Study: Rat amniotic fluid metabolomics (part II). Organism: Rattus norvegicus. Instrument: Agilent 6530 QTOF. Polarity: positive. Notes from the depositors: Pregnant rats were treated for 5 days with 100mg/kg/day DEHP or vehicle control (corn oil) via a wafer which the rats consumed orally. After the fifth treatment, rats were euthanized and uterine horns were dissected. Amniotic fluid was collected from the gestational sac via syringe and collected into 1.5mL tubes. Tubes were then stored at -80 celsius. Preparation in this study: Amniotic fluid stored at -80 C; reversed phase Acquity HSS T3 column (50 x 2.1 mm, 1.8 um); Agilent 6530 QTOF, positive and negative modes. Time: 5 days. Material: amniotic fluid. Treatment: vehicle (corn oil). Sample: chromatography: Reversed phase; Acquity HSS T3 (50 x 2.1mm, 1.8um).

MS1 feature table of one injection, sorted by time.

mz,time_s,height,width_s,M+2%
220.119,243,2.0e3,7,-
118.086,243,4.0e3,92,-
244.154,243,2.0e3,7,-
181.086,244,2.6e3,6,-
143.998,245,2.7e3,32,-
229.153,246,2.6e3,13,-
187.093,246,2.6e3,5,-
224.092,247,2.0e3,8,-
158.997,247,2.1e3,27,-
130.004,247,1.8e3,7,-
217.095,248,5.8e3,5,-
129.979,248,2.9e3,6,-
236.128,249,4.4e3,5,-
143.959,249,2.2e3,95,-
110.009,250,4.7e3,113,-
139.074,250,4.1e3,5,-
184.995,251,1.9e3,6,-
116.028,252,2.2e3,94,-
296.135,252,6.5e3,4,-
182.079,255,1.9e3,12,-
217.098,256,8.9e3,6,-
220.120,257,3.1e3,5,-
215.023,257,5.0e3,6,-
175.034,257,4.5e3,7,-
226.017,258,2.0e3,10,-
251.071,258,5.2e3,8,-
281.113,258,2.4e3,6,-
135.101,260,2.5e3,5,-
158.117,261,4.4e3,6,-
923.013,264,1.9e3,109,-
143.998,264,3.3e3,14,-
225.107,265,5.2e3,3,-
247.085,265,3.3e3,5,-
247.172,266,3.5e3,6,-
97.037,267,3.0e3,5,-
227.176,267,4.2e3,4,-
116.070,267,2.4e3,43,-
198.045,268,5.0e3,5,-
129.979,268,2.7e3,17,-
140.067,268,1.9e3,5,-
